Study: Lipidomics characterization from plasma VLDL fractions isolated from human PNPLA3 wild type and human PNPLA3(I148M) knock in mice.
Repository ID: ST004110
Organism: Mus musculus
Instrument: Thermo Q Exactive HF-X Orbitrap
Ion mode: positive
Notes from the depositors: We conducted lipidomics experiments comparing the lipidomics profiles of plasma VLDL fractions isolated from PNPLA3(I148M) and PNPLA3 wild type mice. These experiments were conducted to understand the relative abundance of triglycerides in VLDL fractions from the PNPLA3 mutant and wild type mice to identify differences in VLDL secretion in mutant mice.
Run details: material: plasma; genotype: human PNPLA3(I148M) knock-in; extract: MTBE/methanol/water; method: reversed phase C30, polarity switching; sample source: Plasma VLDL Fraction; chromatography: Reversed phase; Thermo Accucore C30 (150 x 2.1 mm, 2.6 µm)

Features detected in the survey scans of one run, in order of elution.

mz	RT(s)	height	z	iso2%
266.1384	751	1.1e5	-	-
476.3068	751	1.1e5	-	-
204.1240	751	1.1e5	-	-
207.0854	752	1.4e5	-	-
220.9346	753	1.2e5	-	-
356.9093	753	1.2e5	-	-
804.5518	754	3.1e5	1	-
226.0121	754	1.4e5	-	-
323.1825	754	1.3e5	-	-
280.1760	754	1.2e5	-	-
344.0471	754	1.2e5	-	-
356.2851	754	1.1e5	-	-
747.5662	754	1.1e5	-	-
201.1235	754	1.1e5	-	-
287.1825	754	1.1e5	-	-
549.4819	754	1.0e5	-	-
297.2033	755	1.7e5	-	-
385.2927	755	1.2e5	-	-
294.2278	755	1.1e5	-	-
261.2425	755	9.9e4	-	-
629.5033	756	1.3e5	-	-
330.0312	756	1.3e5	-	-
231.1350	756	1.3e5	-	-
245.1720	757	1.7e5	-	-
353.1931	757	1.1e5	-	-
218.1081	757	1.1e5	-	-
393.3391	758	1.7e5	-	-
364.3055	758	1.0e5	-	-
277.2020	759	1.3e5	-	-
306.2718	760	2.3e5	-	-
337.1981	760	1.1e5	-	-
215.1755	760	1.0e5	-	-
747.5657	760	1.0e5	-	-
238.1661	760	1.0e5	-	-
227.1870	761	2.1e5	-	-
224.1758	761	2.1e5	-	-
512.3011	761	1.4e5	-	-
239.0801	761	1.2e5	-	-
204.1239	761	1.1e5	-	-
272.1856	761	1.0e5	-	-
219.0859	761	9.9e4	-	-
283.1874	762	1.3e5	-	-
241.0696	762	1.0e5	-	-
229.1047	763	1.2e5	-	-
651.5672	764	2.5e5	-	-
240.1899	764	1.2e5	-	-
307.1877	764	1.1e5	-	-
321.2643	764	1.1e5	-	-
295.2241	765	1.2e5	-	-
313.1167	765	1.1e5	-	-
293.1721	766	1.4e5	-	-
208.1332	767	1.5e5	-	-
421.3519	767	1.4e5	-	-
309.1671	767	1.4e5	-	-
240.1705	767	1.2e5	-	-
271.1764	767	1.1e5	-	-
706.5938	767	1.1e5	-	-
466.4047	768	2.4e5	-	-
257.1359	768	1.6e5	-	-
652.5710	768	1.1e5	-	-
814.7151	768	1.1e5	-	-
381.3402	768	1.0e5	-	-
369.2975	769	1.5e5	-	-
231.1591	769	1.4e5	-	-
366.1394	769	1.4e5	-	-
251.2230	769	1.3e5	-	-
211.1441	769	1.3e5	-	-
258.1561	769	1.2e5	-	-
233.1536	769	1.2e5	-	-
496.3849	769	1.2e5	-	-
710.6159	769	1.0e5	-	-
214.0499	769	9.9e4	-	-
335.2188	769	9.9e4	-	-
204.1595	770	1.7e5	-	-
740.5781	770	1.3e5	-	-
256.1907	770	1.3e5	-	-
306.0312	770	1.2e5	-	-
293.1969	770	1.2e5	-	-
240.1528	770	1.2e5	-	-
263.1866	770	1.1e5	-	-
266.1966	771	1.2e5	-	-
329.0290	771	1.2e5	-	-
328.2539	772	2.5e5	-	-
338.2173	772	1.4e5	-	-
295.2128	772	1.0e5	-	-
296.2073	772	9.9e4	-	-
740.5219	773	1.8e5	-	-
216.1456	773	1.3e5	-	-
293.2698	773	1.3e5	-	-
327.2017	773	1.2e5	-	-
506.5125	773	1.1e5	-	-
227.1005	774	1.4e5	-	-
344.0470	774	1.3e5	-	-
754.5273	774	1.1e5	-	-
220.9346	775	1.1e5	-	-
708.5116	776	4.1e5	1	-
776.5471	776	3.8e5	-	-
699.6402	776	1.9e5	-	-
700.6401	776	1.5e5	-	-
333.2397	776	1.4e5	-	-
